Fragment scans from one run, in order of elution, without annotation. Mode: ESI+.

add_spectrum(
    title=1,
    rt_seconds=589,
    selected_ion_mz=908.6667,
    mz=np.array([194.0909, 229.1389, 231.1653, 243.2088, 257.0065, 264.1928, 266.2117, 267.2162, 268.2197, 298.2663, 302.2165, 318.2061, 335.2295, 337.2292, 386.2385, 394.2671, 395.2936, 404.2530, 405.2565, 413.3032, 422.2678, 423.2604, 440.2941, 449.3575, 466.3672, 476.3497, 494.3621, 496.3613, 510.4176, 576.5200, 615.4888, 625.4470, 905.6953, 905.9651, 906.5944, 906.7106]),
    intensity=np.array([23.4, 13.9, 32.2, 11.5, 13.7, 14.2, 100.0, 22.8, 12.9, 14.5, 11.9, 18.8, 67.8, 18.5, 11.2, 11.5, 25.9, 47.3, 15.0, 13.5, 52.0, 12.6, 13.4, 15.4, 20.2, 17.4, 22.8, 11.4, 11.8, 13.3, 12.3, 60.8, 14.5, 11.4, 16.2, 11.4])
)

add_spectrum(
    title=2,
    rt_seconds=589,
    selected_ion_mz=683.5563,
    mz=np.array([191.1423, 246.7656, 262.1482, 263.2355, 267.0928, 306.1296, 308.1460, 317.2024, 325.2816, 335.2218, 339.2993, 349.2900, 350.2837, 367.2924, 368.2888, 381.3081, 382.3141, 385.3058, 386.3060, 399.3225, 403.3201, 404.3159, 428.3164, 519.3616, 520.3709, 566.4865, 597.9463, 609.5198, 622.4905, 626.4334, 627.5298, 642.5648, 648.5241, 665.5499, 681.4330, 683.5495]),
    intensity=np.array([14.8, 15.7, 31.4, 17.4, 14.8, 20.0, 25.4, 18.6, 20.5, 26.1, 32.1, 36.9, 20.8, 61.8, 36.4, 49.2, 24.7, 100.0, 40.2, 37.1, 23.2, 27.4, 22.2, 57.0, 49.3, 14.0, 16.9, 14.8, 15.2, 19.6, 18.9, 14.3, 14.8, 14.2, 13.8, 92.0])
)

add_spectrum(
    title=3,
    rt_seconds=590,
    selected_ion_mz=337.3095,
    mz=np.array([179.1429, 186.1795, 188.0655, 189.1634, 220.2137, 224.1344, 228.2245, 235.2028, 239.0307, 245.2280, 251.9834, 256.2632, 257.2697, 263.2399, 290.2159, 335.1880, 335.2479, 335.3130]),
    intensity=np.array([4.7, 3.1, 2.9, 3.1, 3.2, 2.6, 3.6, 2.8, 2.5, 4.1, 2.8, 100.0, 13.2, 6.6, 2.7, 3.3, 2.4, 2.9])
)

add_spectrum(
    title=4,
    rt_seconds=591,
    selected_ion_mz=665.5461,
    mz=np.array([205.1991, 233.2241, 247.2039, 265.2510, 347.2802, 347.3011, 348.2628, 365.2785, 366.2646, 366.3920, 375.3004, 383.2899, 384.2908, 394.2949, 397.3430, 401.2956, 402.3061, 403.3128, 410.2524, 411.3289, 412.3239, 419.3344, 429.3406, 521.4522, 523.4601, 540.3292, 547.4265, 645.5098, 646.4841, 647.5326, 648.5316, 649.4923, 650.5309, 662.5136, 663.5199, 665.5508]),
    intensity=np.array([21.4, 13.4, 21.1, 12.3, 16.1, 15.8, 15.2, 70.2, 12.1, 11.9, 27.3, 100.0, 27.2, 27.1, 16.3, 51.5, 17.3, 15.2, 11.5, 29.1, 17.1, 15.1, 14.4, 52.4, 17.6, 26.3, 12.2, 13.4, 11.8, 25.6, 15.7, 13.7, 12.4, 75.0, 82.8, 64.2])
)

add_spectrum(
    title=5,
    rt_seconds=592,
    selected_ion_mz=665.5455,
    mz=np.array([247.2038, 251.2216, 274.1561, 334.2489, 337.2830, 347.2665, 351.3070, 357.2900, 365.2778, 366.2661, 367.2715, 369.3093, 375.3007, 376.3045, 383.2913, 384.2791, 393.3186, 397.3421, 401.3029, 402.3180, 411.3203, 412.3216, 419.3215, 429.3105, 430.2792, 460.1721, 485.3756, 499.3600, 521.4578, 522.4543, 540.3342, 648.5544, 662.4372, 662.5148, 663.5085, 665.5456]),
    intensity=np.array([53.6, 9.7, 10.1, 13.5, 18.3, 23.6, 9.8, 11.2, 16.0, 31.2, 10.8, 14.8, 13.6, 12.4, 100.0, 16.2, 13.9, 32.3, 47.3, 15.2, 28.2, 11.7, 10.4, 16.5, 10.1, 14.6, 32.6, 11.7, 23.1, 21.4, 18.4, 19.1, 11.2, 47.5, 33.7, 57.0])
)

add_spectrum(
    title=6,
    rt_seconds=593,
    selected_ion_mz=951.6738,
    mz=np.array([231.1686, 238.1770, 256.1284, 282.2780, 300.1919, 307.2023, 310.2768, 318.2010, 325.2105, 369.3103, 376.2231, 387.2224, 394.2341, 395.2334, 405.2349, 412.2421, 466.3221, 468.3459, 484.3401, 493.2980, 511.3091, 547.3947, 565.3944, 566.3955, 583.4027, 584.4124, 624.3985, 625.3995, 634.4786, 642.4071, 673.2814, 696.4902, 714.5013, 802.5711, 820.5803, 951.6799]),
    intensity=np.array([25.1, 42.7, 40.7, 32.0, 22.4, 81.8, 51.1, 36.1, 27.0, 66.6, 46.7, 26.4, 92.1, 28.9, 58.6, 33.7, 43.8, 25.7, 29.5, 37.6, 32.5, 23.9, 76.5, 28.7, 42.3, 26.0, 41.0, 26.6, 100.0, 39.0, 30.0, 27.1, 65.8, 28.1, 41.1, 24.1])
)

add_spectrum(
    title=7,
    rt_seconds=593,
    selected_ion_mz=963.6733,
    mz=np.array([256.1285, 264.1974, 282.2113, 282.2834, 286.1762, 304.1837, 310.2808, 311.2845, 333.2174, 355.1994, 369.3130, 391.2125, 402.2398, 420.2469, 421.2552, 438.2688, 456.3478, 466.3302, 480.3467, 484.3394, 519.3182, 565.3933, 566.4003, 583.4056, 636.3966, 648.4315, 654.4078, 660.4860, 661.5017, 682.4799, 700.4830, 701.4991, 828.5794, 960.6509, 961.6333, 963.6600]),
    intensity=np.array([72.6, 47.2, 19.2, 32.7, 20.9, 30.8, 41.6, 20.1, 95.4, 30.1, 49.6, 59.7, 50.1, 100.0, 31.8, 33.9, 21.8, 44.7, 55.7, 26.9, 36.4, 58.2, 20.4, 50.1, 64.9, 24.0, 46.0, 97.7, 25.3, 36.2, 54.4, 30.5, 29.7, 38.0, 25.0, 41.6])
)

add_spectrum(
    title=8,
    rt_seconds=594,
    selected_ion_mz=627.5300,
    mz=np.array([205.0594, 216.9095, 221.1923, 265.1913, 278.2453, 279.0812, 282.2793, 289.1544, 301.0005, 326.2879, 335.2693, 339.3053, 349.2886, 353.2786, 354.2683, 355.0649, 357.3035, 363.1761, 364.1706, 367.2964, 368.2807, 371.2892, 385.3055, 386.3065, 389.3032, 390.3055, 394.2354, 399.3151, 403.3195, 417.3361, 607.5214, 624.5470, 625.4043, 625.4693, 625.5598, 627.5336]),
    intensity=np.array([31.4, 44.4, 9.5, 29.5, 9.8, 48.1, 15.1, 44.8, 14.2, 13.2, 15.8, 12.4, 13.8, 13.2, 11.3, 11.2, 14.4, 100.0, 21.5, 21.2, 21.9, 65.8, 62.2, 18.8, 18.0, 11.7, 10.9, 17.5, 13.7, 13.6, 9.6, 14.3, 9.6, 9.8, 11.2, 29.4])
)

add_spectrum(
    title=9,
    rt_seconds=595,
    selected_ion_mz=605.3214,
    mz=np.array([170.9689, 172.9640, 177.0720, 181.0437, 184.1135, 185.1366, 194.9308, 213.0163, 214.0215, 215.1781, 233.0191, 244.1381, 249.1173, 262.1789, 271.2189, 283.0870, 308.2928, 320.2997, 339.1544, 342.2630, 362.1933, 391.2549, 396.1445, 404.2118, 435.1759, 435.2088, 438.2984, 460.1330, 522.2709, 533.3398, 558.4888, 570.1832, 602.5713, 603.4045, 603.4656, 603.5511]),
    intensity=np.array([44.5, 9.9, 7.0, 100.0, 7.1, 8.3, 6.8, 45.5, 6.4, 6.4, 7.1, 7.7, 6.8, 8.2, 9.5, 7.4, 7.8, 8.3, 6.5, 6.5, 11.5, 12.1, 18.6, 8.7, 6.7, 9.3, 11.0, 6.5, 6.6, 7.1, 6.8, 8.1, 9.7, 10.0, 10.1, 23.4])
)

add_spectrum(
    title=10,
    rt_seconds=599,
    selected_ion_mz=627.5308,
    mz=np.array([235.1985, 238.2202, 279.0714, 307.2773, 308.2909, 321.2880, 325.2859, 335.2690, 336.2657, 339.3004, 340.2920, 349.2858, 350.2752, 351.3023, 353.2932, 357.3104, 367.2910, 368.2875, 369.3018, 370.3144, 371.2886, 371.3248, 372.2913, 372.3344, 385.3092, 386.3010, 387.3141, 389.3010, 390.2999, 399.3196, 403.3188, 404.3318, 417.3405, 610.5076, 625.4100, 627.5259]),
    intensity=np.array([9.6, 8.0, 10.2, 8.9, 12.3, 8.1, 11.2, 16.6, 7.7, 21.5, 8.7, 24.1, 13.6, 18.0, 8.2, 13.9, 12.5, 32.3, 14.4, 11.9, 41.7, 100.0, 12.1, 15.0, 73.8, 27.1, 12.1, 21.0, 19.3, 9.3, 29.1, 10.3, 10.7, 10.1, 12.1, 60.7])
)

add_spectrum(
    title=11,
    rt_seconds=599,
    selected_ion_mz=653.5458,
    mz=np.array([221.1920, 263.0259, 321.2916, 325.2874, 335.2691, 335.3110, 336.2581, 337.2786, 339.3043, 353.2777, 354.2619, 357.2753, 363.1695, 367.3022, 371.2906, 372.2906, 381.3070, 385.3088, 386.3040, 389.3006, 397.3379, 399.3179, 403.3115, 405.3168, 411.3206, 417.3269, 419.3296, 568.3099, 618.5190, 636.5128, 636.5485, 651.2977, 651.4069, 651.5024, 651.5583, 653.5474]),
    intensity=np.array([14.7, 12.2, 15.5, 26.0, 75.0, 10.0, 16.7, 9.8, 20.0, 38.3, 47.3, 22.1, 10.3, 12.5, 96.4, 38.0, 10.5, 40.6, 25.2, 38.4, 24.1, 12.8, 14.2, 9.7, 13.7, 24.7, 14.5, 9.6, 15.0, 17.5, 18.2, 14.3, 10.2, 14.6, 12.2, 100.0])
)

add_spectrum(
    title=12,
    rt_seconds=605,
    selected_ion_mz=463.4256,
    mz=np.array([167.9943, 174.0671, 182.1892, 207.9834, 237.2184, 238.2597, 256.2617, 257.2687, 258.2663, 317.1407, 331.1514, 338.3412, 339.3447, 340.3568, 366.2664, 431.3875, 446.4310, 460.3839, 461.4012, 461.4811]),
    intensity=np.array([2.8, 2.5, 2.8, 2.0, 2.7, 2.5, 100.0, 18.5, 6.6, 2.3, 2.8, 68.0, 32.1, 4.6, 2.4, 3.1, 2.0, 2.5, 3.1, 3.7])
)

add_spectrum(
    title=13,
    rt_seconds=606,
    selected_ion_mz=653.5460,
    mz=np.array([251.2363, 256.2313, 303.2497, 311.2687, 321.2556, 325.2872, 335.2710, 336.2732, 339.2696, 339.2989, 340.2488, 341.2526, 349.2849, 350.2782, 353.2798, 354.2651, 357.2752, 367.2937, 368.2835, 371.2878, 372.2936, 373.2977, 375.2857, 383.3299, 385.3080, 386.3098, 389.3026, 390.3059, 397.3360, 403.3134, 411.3595, 429.3345, 635.5405, 636.5292, 650.5555, 653.5450]),
    intensity=np.array([14.4, 8.4, 10.4, 11.4, 30.5, 13.7, 45.5, 9.1, 18.6, 9.6, 12.4, 9.0, 36.8, 9.8, 28.1, 23.9, 45.5, 18.5, 23.7, 76.1, 23.7, 9.2, 11.4, 9.7, 55.0, 14.1, 39.6, 15.5, 10.4, 27.2, 15.3, 8.6, 10.9, 16.4, 8.9, 100.0])
)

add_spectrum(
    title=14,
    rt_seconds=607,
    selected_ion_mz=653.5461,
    mz=np.array([221.1925, 252.2281, 311.2701, 321.2553, 325.2835, 335.2704, 336.2566, 339.2627, 340.2519, 349.2862, 353.2804, 354.2641, 354.3039, 357.2762, 358.2596, 367.2959, 368.2782, 371.2934, 372.2821, 375.2841, 383.3217, 385.3046, 386.3065, 389.3007, 397.3421, 399.3199, 403.3166, 404.3206, 411.3272, 411.3556, 412.3611, 417.3293, 617.5214, 635.5338, 636.5254, 653.5466]),
    intensity=np.array([10.9, 14.8, 8.7, 10.2, 11.3, 30.9, 15.3, 13.7, 10.9, 28.2, 29.7, 21.4, 9.5, 66.2, 17.0, 16.6, 19.7, 85.0, 24.1, 33.9, 11.7, 44.2, 10.4, 40.5, 26.1, 11.4, 27.0, 10.2, 11.6, 17.4, 18.0, 10.4, 10.9, 16.6, 14.0, 100.0])
)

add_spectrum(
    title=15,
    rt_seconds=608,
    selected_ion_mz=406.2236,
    mz=np.array([167.9942, 169.0101, 169.9864, 182.0081, 184.1656, 190.0366, 191.1763, 207.1337, 223.2351, 240.2290, 240.2653, 247.2393, 249.8715, 282.2841, 303.3033, 325.2411, 325.3126, 326.3400, 330.2303, 332.9786, 348.0670, 388.2038, 389.2245, 390.2276, 404.3559, 406.2225]),
    intensity=np.array([43.5, 6.2, 8.3, 4.7, 5.9, 7.1, 3.7, 8.3, 5.8, 8.0, 4.8, 5.3, 7.4, 5.4, 6.7, 4.5, 9.4, 14.9, 9.2, 3.5, 6.5, 6.6, 4.9, 7.3, 6.9, 100.0])
)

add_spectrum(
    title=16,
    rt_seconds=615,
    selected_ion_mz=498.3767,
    mz=np.array([172.1074, 175.1353, 178.0710, 191.0251, 199.2238, 205.0972, 205.1245, 207.1157, 208.1167, 220.8877, 223.1096, 237.1637, 241.1189, 252.2368, 254.2499, 255.2577, 261.1259, 280.2035, 304.2621, 319.3228, 363.3771, 369.0988, 369.2583, 378.3983, 385.1182, 394.4042, 416.1885, 438.4821, 449.4365, 450.4859, 480.2484, 484.4834, 495.3991, 495.4645, 496.2927, 496.4896]),
    intensity=np.array([4.6, 3.2, 4.6, 4.6, 3.2, 4.2, 4.0, 100.0, 16.3, 4.6, 4.4, 4.3, 4.2, 4.1, 3.3, 4.9, 4.6, 4.6, 3.9, 4.2, 4.1, 4.6, 2.8, 3.5, 7.6, 4.6, 4.3, 4.1, 3.7, 4.8, 4.0, 3.1, 5.7, 3.1, 4.7, 20.4])
)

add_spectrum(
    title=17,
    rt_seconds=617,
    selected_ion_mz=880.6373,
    mz=np.array([210.1853, 231.1706, 238.1816, 256.1295, 266.2047, 284.2193, 298.2805, 307.2013, 335.2278, 367.2585, 369.2771, 376.2203, 377.2759, 385.2644, 394.2328, 395.2835, 404.2538, 411.2689, 413.2913, 422.2623, 466.3218, 476.3480, 493.3262, 494.3575, 512.3683, 563.4439, 596.2910, 597.4169, 625.4440, 650.4754, 651.4750, 703.5460, 876.5901, 877.5878, 878.5792, 880.6372]),
    intensity=np.array([25.9, 22.3, 100.0, 52.1, 22.1, 27.8, 29.5, 40.8, 24.2, 21.0, 24.3, 52.7, 17.7, 16.1, 65.6, 20.2, 21.6, 20.5, 27.8, 51.1, 15.9, 40.5, 19.5, 45.8, 25.1, 35.5, 27.0, 20.5, 42.9, 16.8, 17.4, 18.8, 17.2, 17.5, 35.9, 17.3])
)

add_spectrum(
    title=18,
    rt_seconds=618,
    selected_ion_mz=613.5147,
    mz=np.array([211.2060, 279.2500, 303.2843, 321.2560, 322.2688, 332.2616, 337.2909, 340.2993, 343.2923, 349.2855, 350.2745, 351.2907, 352.2827, 357.2787, 365.3204, 367.2927, 368.2893, 369.3040, 383.3262, 385.3103, 386.3015, 387.3246, 389.2702, 401.3380, 403.3163, 404.3147, 445.2292, 446.2401, 448.3814, 487.3151, 595.5046, 597.5148, 610.6342, 611.4520, 611.5436, 613.5213]),
    intensity=np.array([20.1, 14.9, 14.9, 17.1, 17.9, 17.0, 19.0, 26.2, 32.8, 97.3, 31.3, 29.2, 22.2, 19.0, 15.3, 64.6, 56.6, 21.8, 35.4, 100.0, 28.9, 39.8, 16.5, 62.5, 54.4, 34.8, 36.0, 28.8, 24.1, 15.0, 24.5, 18.5, 19.8, 23.1, 53.4, 50.2])
)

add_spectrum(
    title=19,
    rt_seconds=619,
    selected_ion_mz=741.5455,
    mz=np.array([173.1367, 177.1718, 183.0658, 184.1184, 185.1289, 197.0809, 203.1860, 211.1470, 221.0779, 223.0951, 227.0661, 228.1052, 229.1895, 234.1476, 235.0940, 237.1096, 247.0952, 274.1149, 285.2604, 290.1371, 291.1605, 308.1501, 309.1569, 309.1812, 331.1922, 335.2014, 346.2553, 355.1930, 388.2788, 394.3991, 557.4681, 572.4219, 599.5105, 632.4288, 664.5179, 739.5532]),
    intensity=np.array([23.8, 27.9, 25.2, 18.7, 21.1, 100.0, 31.2, 20.3, 20.5, 19.0, 21.1, 22.6, 25.7, 48.5, 40.4, 24.6, 24.1, 20.0, 21.6, 23.3, 23.8, 92.1, 30.2, 33.5, 20.5, 34.0, 42.4, 39.9, 21.0, 36.0, 32.5, 21.3, 68.2, 31.9, 23.8, 27.9])
)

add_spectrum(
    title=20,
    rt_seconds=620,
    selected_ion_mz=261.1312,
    mz=np.array([183.0924, 186.0459, 190.1160, 192.8705, 203.0718, 203.1100, 203.1384, 228.8947, 259.1402, 261.1330]),
    intensity=np.array([20.0, 12.4, 11.8, 12.2, 11.4, 8.7, 9.5, 20.6, 17.0, 100.0])
)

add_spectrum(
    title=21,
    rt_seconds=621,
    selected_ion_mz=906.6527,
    mz=np.array([231.1722, 236.1982, 256.1291, 264.1952, 265.1953, 266.2089, 282.2068, 300.1924, 323.2311, 333.2124, 335.2297, 351.2254, 369.2255, 387.2344, 395.2919, 402.2367, 403.2416, 407.3331, 415.2219, 420.2526, 421.2545, 422.2673, 433.2310, 438.2563, 492.3396, 494.3597, 519.3113, 537.3263, 538.4249, 539.4159, 597.4251, 624.2942, 625.3038, 903.5714, 903.6176, 904.6246]),
    intensity=np.array([58.7, 23.5, 100.0, 69.0, 18.4, 23.4, 24.2, 26.9, 20.5, 19.8, 16.8, 46.9, 17.6, 36.2, 28.9, 88.2, 28.4, 17.1, 33.2, 75.9, 32.3, 26.3, 26.5, 54.8, 19.7, 16.7, 46.7, 18.8, 20.2, 17.5, 20.7, 16.8, 18.4, 17.7, 40.1, 21.5])
)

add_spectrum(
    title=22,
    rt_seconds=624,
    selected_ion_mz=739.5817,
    mz=np.array([197.0793, 205.0871, 216.1369, 218.1513, 221.0784, 226.1207, 234.1509, 235.0985, 244.1343, 245.1375, 251.0945, 260.1271, 262.1461, 263.2366, 272.1266, 280.1568, 288.1195, 290.1376, 291.1418, 292.1406, 306.1350, 308.1492, 309.1535, 310.1564, 324.1439, 326.1619, 331.1540, 353.3125, 354.3231, 371.2220, 381.3072, 508.3670, 516.8354, 599.4990, 736.6475, 737.4822]),
    intensity=np.array([4.3, 2.5, 9.6, 6.0, 2.8, 2.8, 7.6, 2.7, 10.6, 2.9, 2.6, 3.4, 11.2, 3.5, 6.5, 4.1, 6.0, 20.5, 3.9, 2.8, 4.9, 100.0, 14.1, 3.3, 4.4, 10.4, 2.5, 3.8, 2.6, 2.6, 3.4, 3.1, 2.5, 3.9, 4.5, 6.3])
)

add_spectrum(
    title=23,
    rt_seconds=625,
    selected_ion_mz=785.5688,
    mz=np.array([171.0811, 184.0724, 185.0888, 228.0599, 239.2325, 256.2615, 257.2632, 261.1021, 267.1770, 286.2442, 303.2311, 312.2291, 313.2364, 326.2711, 352.2655, 358.2423, 359.2411, 370.2888, 385.2675, 388.2896, 399.2830, 409.3106, 430.2847, 441.2824, 648.4918, 680.4998, 690.5089, 751.5425, 752.6143, 768.5654, 769.5256, 781.5408, 782.5416, 783.5426, 783.6808, 785.5806]),
    intensity=np.array([32.6, 33.4, 15.7, 16.2, 19.8, 98.3, 22.1, 15.1, 14.1, 14.6, 29.2, 46.0, 18.4, 24.3, 15.1, 80.1, 23.1, 14.8, 15.2, 34.4, 14.3, 41.0, 14.8, 20.3, 15.5, 16.6, 16.0, 14.9, 15.4, 22.1, 14.0, 48.3, 66.9, 100.0, 28.6, 37.5])
)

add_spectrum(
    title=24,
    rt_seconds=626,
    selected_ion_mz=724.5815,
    mz=np.array([200.0737, 207.2126, 210.0985, 228.0971, 235.2045, 236.2085, 243.2079, 244.1310, 250.1397, 251.0915, 270.2405, 280.2657, 308.1476, 316.1602, 326.1686, 349.2911, 369.3249, 381.2305, 383.2868, 389.3239, 392.2530, 393.2725, 394.2763, 411.2824, 412.2961, 429.2982, 452.3391, 468.3849, 507.1322, 685.5026, 686.4985, 687.5167, 721.5933, 722.4716, 722.5179, 722.5871]),
    intensity=np.array([17.0, 17.8, 17.3, 23.5, 64.2, 33.6, 20.4, 29.2, 19.4, 21.1, 24.2, 17.3, 25.3, 20.6, 18.3, 20.2, 17.0, 18.5, 26.0, 17.8, 21.3, 100.0, 26.6, 85.1, 20.8, 73.5, 33.4, 18.5, 20.9, 41.4, 29.2, 25.4, 18.9, 24.4, 24.0, 23.5])
)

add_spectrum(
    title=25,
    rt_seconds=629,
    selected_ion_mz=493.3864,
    mz=np.array([175.0342, 180.0434, 209.1704, 223.1304, 224.1316, 227.1773, 231.2077, 244.2315, 252.2036, 269.1360, 270.1377, 270.8702, 285.8086, 286.1697, 297.2014, 327.1245, 327.2386, 335.2759, 337.1526, 340.1715, 371.2520, 381.2622, 382.2587, 383.2650, 383.4109, 407.2954, 436.4296, 481.2845, 491.4413, 493.3846]),
    intensity=np.array([3.6, 2.3, 4.2, 3.2, 5.7, 3.1, 2.7, 4.2, 4.1, 42.0, 4.1, 2.4, 2.3, 2.3, 2.1, 3.0, 3.8, 3.0, 3.2, 3.6, 2.5, 80.8, 21.1, 7.3, 2.8, 3.0, 2.9, 2.4, 2.2, 100.0])
)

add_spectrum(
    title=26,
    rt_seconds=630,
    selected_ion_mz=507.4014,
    mz=np.array([167.9945, 175.0094, 177.1635, 181.0374, 187.2219, 205.1434, 209.1855, 219.1087, 224.2030, 226.8956, 243.2194, 246.1788, 247.1188, 267.1870, 268.2505, 298.1693, 298.3075, 318.7909, 325.1790, 325.3231, 341.3177, 358.3046, 375.2052, 380.4496, 381.3194, 405.7900, 408.4130, 424.3063, 436.2460, 445.4628, 465.3441, 501.3287, 504.4510, 505.3278, 505.4572, 507.4009]),
    intensity=np.array([4.4, 5.4, 5.2, 4.2, 3.1, 3.6, 5.1, 4.4, 4.6, 3.5, 3.5, 2.8, 5.4, 2.9, 2.7, 4.8, 2.9, 6.2, 4.9, 4.4, 2.6, 5.6, 4.7, 3.5, 1.7, 5.5, 6.2, 4.0, 3.8, 4.8, 3.8, 2.9, 11.7, 3.6, 7.1, 100.0])
)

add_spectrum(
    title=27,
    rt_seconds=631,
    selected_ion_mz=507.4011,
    mz=np.array([167.9926, 169.9896, 170.9955, 171.0192, 195.1692, 203.1919, 245.2307, 246.2411, 254.2426, 263.2345, 267.1237, 267.1939, 268.0367, 281.2048, 284.2917, 285.2008, 289.7847, 318.7864, 319.7889, 340.0832, 367.0834, 382.3480, 445.2873, 453.2231, 462.4578, 463.4348, 472.3976, 476.2670, 478.5078, 492.4564, 504.3481, 504.4609, 505.3237, 505.4047, 505.4446, 507.4013]),
    intensity=np.array([21.5, 5.0, 5.2, 6.1, 3.7, 5.1, 6.4, 7.1, 4.0, 7.6, 3.7, 13.6, 5.6, 4.7, 4.4, 3.0, 3.9, 3.4, 7.9, 4.1, 6.8, 5.3, 4.1, 6.4, 6.8, 4.9, 5.9, 5.6, 6.6, 4.0, 4.1, 9.4, 7.5, 5.2, 4.6, 100.0])
)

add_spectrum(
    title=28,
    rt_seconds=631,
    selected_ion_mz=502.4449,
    mz=np.array([167.9952, 171.0041, 175.1535, 191.1804, 192.1856, 199.2116, 209.1883, 219.2090, 241.2160, 242.1011, 251.0455, 252.2713, 263.2352, 273.1772, 274.1841, 278.1692, 284.2891, 303.3424, 309.1938, 310.3054, 351.0970, 356.9681, 385.2998, 425.8260, 430.2122, 449.3928, 457.2929, 457.3242, 472.4739, 484.4756, 485.2605, 485.5015, 499.5023, 500.3808, 500.5144, 502.4513]),
    intensity=np.array([55.1, 16.5, 7.6, 100.0, 28.8, 11.6, 39.4, 7.1, 35.0, 11.2, 8.7, 6.6, 16.6, 13.1, 8.2, 7.0, 9.0, 6.7, 9.9, 8.2, 7.1, 9.3, 8.1, 6.7, 9.9, 10.2, 11.6, 12.9, 11.4, 37.1, 9.3, 13.7, 7.8, 7.8, 27.7, 14.0])
)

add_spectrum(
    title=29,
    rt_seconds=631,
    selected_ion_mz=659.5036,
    mz=np.array([173.0823, 179.1450, 199.1249, 223.1034, 227.0885, 236.1315, 247.1197, 258.2199, 271.1119, 298.1789, 304.1198, 311.2099, 319.3085, 321.0676, 366.3009, 380.3604, 399.3244, 400.2665, 417.3277, 427.3416, 434.2542, 436.2569, 544.3524, 546.3751, 547.3761, 548.3890, 631.4058, 640.4831, 641.3737, 645.5231, 656.4780, 656.5465, 656.6049, 657.4911, 657.5832, 659.5041]),
    intensity=np.array([1.8, 1.7, 2.3, 2.1, 3.9, 2.0, 1.8, 1.6, 1.6, 1.8, 2.2, 1.8, 1.8, 2.3, 1.9, 1.8, 1.7, 1.8, 3.1, 1.6, 11.6, 2.1, 2.5, 39.6, 12.7, 3.5, 1.8, 2.2, 2.4, 2.1, 7.3, 1.9, 2.3, 6.4, 2.6, 100.0])
)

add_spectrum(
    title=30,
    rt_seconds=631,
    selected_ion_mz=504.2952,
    mz=np.array([167.9946, 168.0509, 169.0042, 169.9881, 170.9961, 175.1414, 188.1351, 191.1809, 194.1581, 197.0787, 209.1886, 221.2271, 241.2162, 242.2159, 245.2274, 248.1901, 251.0527, 263.2372, 267.2851, 289.7904, 339.1689, 362.9416, 408.1692, 410.2721, 414.3721, 422.2944, 445.4592, 457.2756, 459.9663, 484.4736, 485.5131, 490.4980, 500.5229, 501.4686, 502.4686, 502.5132]),
    intensity=np.array([100.0, 9.1, 11.4, 19.2, 8.0, 8.5, 7.4, 14.0, 7.1, 8.8, 27.9, 7.9, 13.0, 6.0, 23.0, 6.0, 15.9, 21.7, 8.2, 7.2, 5.6, 10.2, 7.5, 7.0, 5.9, 7.3, 6.0, 14.2, 5.6, 6.5, 5.8, 5.4, 6.6, 9.5, 8.5, 7.1])
)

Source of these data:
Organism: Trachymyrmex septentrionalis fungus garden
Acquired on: maXis
This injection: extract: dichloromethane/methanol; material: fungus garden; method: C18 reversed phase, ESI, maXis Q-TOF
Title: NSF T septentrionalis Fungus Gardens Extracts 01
